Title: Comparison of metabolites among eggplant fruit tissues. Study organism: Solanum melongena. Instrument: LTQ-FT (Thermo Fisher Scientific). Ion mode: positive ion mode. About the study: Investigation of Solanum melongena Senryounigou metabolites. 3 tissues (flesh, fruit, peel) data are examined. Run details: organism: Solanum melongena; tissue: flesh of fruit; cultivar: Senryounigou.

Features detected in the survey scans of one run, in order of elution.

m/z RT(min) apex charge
380.042 7.58 6.4e2 -
551.853 7.63 1.4e3 -
1139.615 7.63 1.3e3 1
230.991 7.63 1.0e3 -
540.594 7.63 4.6e2 -
378.016 7.67 1.0e3 -
609.322 7.67 5.0e2 -
266.233 7.72 6.8e2 -
1142.662 7.72 6.7e2 -
376.019 7.77 1.1e3 -
1140.704 7.77 1.0e3 -
1118.637 7.77 7.0e2 -
1140.565 7.77 6.9e2 -
392.287 7.82 6.2e2 -
304.622 7.82 4.8e2 -
551.833 7.82 4.3e2 -
1146.758 7.87 1.8e3 -
405.197 7.87 7.7e2 -
609.210 7.87 3.8e2 -
1102.580 7.92 5.8e2 -
811.489 7.92 3.2e2 -
436.343 7.97 9.9e2 -
381.036 8.02 8.4e2 -
429.240 8.02 6.1e2 -
1103.754 8.02 4.6e2 -
1147.762 8.06 1.4e3 -
204.086 8.06 4.5e2 -
294.264 8.12 1.1e3 -
377.041 8.12 7.9e2 -
1103.786 8.12 3.3e2 -
377.048 8.12 3.1e2 -
551.374 8.12 2.9e2 -
378.016 8.17 1.0e3 -
1124.679 8.22 5.4e2 -
811.330 8.22 4.3e2 -
188.018 8.22 4.2e2 -
380.012 8.22 3.4e2 -
405.454 8.27 4.5e2 -
625.248 8.27 3.9e2 -
508.364 8.37 6.7e2 -
551.331 8.37 4.9e2 -
204.087 8.37 3.6e2 -
1120.694 8.37 3.1e2 -
1118.551 8.37 2.9e2 -
382.030 8.42 5.4e2 -
405.448 8.42 5.1e2 -
551.854 8.47 1.5e3 -
378.016 8.47 7.0e2 -
188.017 8.47 4.7e2 -
810.963 8.52 1.1e3 -
1119.777 8.52 7.3e2 -
810.984 8.52 3.8e2 -
405.207 8.52 3.0e2 -
380.026 8.57 4.3e2 -
540.613 8.68 1.2e3 -
608.776 8.68 6.3e2 -
1141.612 8.68 3.9e2 -
391.263 8.68 2.8e2 -
550.839 8.68 2.8e2 -
376.019 8.73 9.0e2 -
378.016 8.78 9.3e2 -
204.087 8.78 5.5e2 -
429.239 8.78 4.9e2 -
1102.830 8.78 4.3e2 -
625.304 8.78 4.1e2 -
188.018 8.78 4.0e2 -
811.948 8.78 2.6e2 -
1119.694 8.83 7.3e2 -
1494.463 8.83 6.4e2 -
611.287 8.83 6.1e2 -
811.507 8.83 2.4e2 -
249.206 8.88 1.0e3 -
377.043 8.88 6.5e2 -
304.648 8.88 3.5e2 -
810.395 8.93 1.1e3 -
324.207 8.93 9.7e2 -
1103.621 8.93 4.4e2 -
540.947 8.99 1.7e3 -
381.036 8.99 6.4e2 -
1103.753 8.99 4.4e2 -
810.288 8.99 2.8e2 -
608.273 9.04 5.8e2 -
405.454 9.04 4.7e2 -
551.833 9.04 3.4e2 -
391.263 9.04 3.2e2 -
379.045 9.04 2.7e2 -
378.016 9.09 1.0e3 -
1140.570 9.09 4.6e2 -
376.019 9.19 9.2e2 -
1118.597 9.19 4.0e2 -
607.267 9.24 5.6e2 -
266.233 9.24 5.4e2 -
1118.553 9.24 4.2e2 1
610.213 9.24 2.8e2 -
1121.732 9.30 4.7e2 -
1119.858 9.30 4.2e2 -
1146.663 9.30 3.2e2 -
609.333 9.30 2.6e2 -
469.354 9.35 1.0e3 -
376.032 9.35 7.7e2 -
392.289 9.35 7.1e2 -
1119.779 9.35 6.5e2 -
810.504 9.35 4.6e2 -
811.946 9.40 2.4e2 -
559.354 9.45 3.4e2 -
810.808 9.45 3.3e2 -
380.012 9.45 2.4e2 -
198.185 9.51 7.0e2 -
1148.764 9.51 5.2e2 -
325.113 9.51 5.0e2 -
1120.782 9.51 3.7e2 -
1118.895 9.51 3.5e2 -
376.019 9.56 9.2e2 -
236.184 9.56 7.6e2 -
610.269 9.56 4.3e2 -
811.353 9.56 3.7e2 -
379.033 9.56 2.5e2 -
810.395 9.61 1.2e3 -
378.016 9.61 8.2e2 -
429.241 9.61 3.9e2 -
811.006 9.61 2.9e2 -
294.264 9.71 9.7e2 -
550.828 9.71 4.8e2 -
308.001 9.77 4.3e2 -
379.039 9.82 1.2e3 -
609.217 9.82 3.1e2 -
1103.787 9.87 6.0e2 -
810.984 9.87 4.4e2 2
376.019 9.92 9.8e2 -
1494.459 9.92 6.6e2 -
380.027 9.92 5.4e2 -
324.200 9.92 2.5e2 -
1103.586 9.92 2.4e2 -
811.879 9.97 3.2e2 -
625.291 10.02 4.3e2 -
1119.695 10.07 9.2e2 -
608.274 10.07 5.5e2 -
304.642 10.07 4.9e2 -
324.207 10.12 8.5e2 -
540.593 10.12 3.6e2 -
391.285 10.17 2.8e3 -
249.206 10.17 1.1e3 -
812.422 10.17 7.2e2 -
377.032 10.17 4.5e2 -
304.647 10.17 3.2e2 -
810.873 10.22 1.7e3 -
391.274 10.22 6.1e2 -
378.050 10.22 4.6e2 -
1146.810 10.22 4.6e2 -
405.207 10.22 4.5e2 -
1146.847 10.22 4.4e2 -
379.044 10.22 4.3e2 -
380.012 10.22 2.3e2 -
541.281 10.27 1.0e3 -
470.358 10.27 4.5e2 -
189.015 10.27 3.2e2 -
811.949 10.27 3.1e2 -
236.180 10.27 2.7e2 -
182.081 10.27 2.4e2 -
1118.599 10.32 4.7e2 -
391.269 10.32 2.5e2 -
294.264 10.37 8.0e2 -
235.184 10.37 6.7e2 -
1118.690 10.42 1.6e3 -
236.184 10.42 7.1e2 -
309.998 10.42 4.3e2 -
391.263 10.42 3.7e2 -
551.833 10.42 3.5e2 -
613.160 10.47 1.6e3 -
540.612 10.47 1.4e3 -
469.354 10.47 1.2e3 -
626.279 10.47 8.5e2 -
1139.567 10.47 5.0e2 -
307.083 10.53 1.9e3 -
391.291 10.53 7.7e2 -
810.896 10.58 1.1e3 -
436.343 10.58 1.0e3 -
1120.698 10.58 4.8e2 -
204.087 10.58 3.6e2 -
1119.909 10.58 2.9e2 -
376.019 10.63 8.7e2 1
1118.552 10.63 4.1e2 -
551.854 10.68 1.9e3 -
392.287 10.68 5.2e2 -
1142.663 10.68 4.6e2 -
405.197 10.78 6.5e2 -
198.185 10.78 6.3e2 -
607.266 10.78 5.0e2 -
810.308 10.78 4.2e2 -
382.030 10.78 4.2e2 -
1146.717 10.84 6.1e2 -
1119.609 10.84 4.2e2 -
376.019 10.88 8.2e2 -
1140.705 10.88 7.4e2 -
551.374 10.88 4.3e2 -
304.648 10.88 4.1e2 -
1147.856 10.88 3.1e2 -
436.349 10.88 2.9e2 -
324.207 10.93 7.7e2 -
810.984 10.93 3.9e2 -
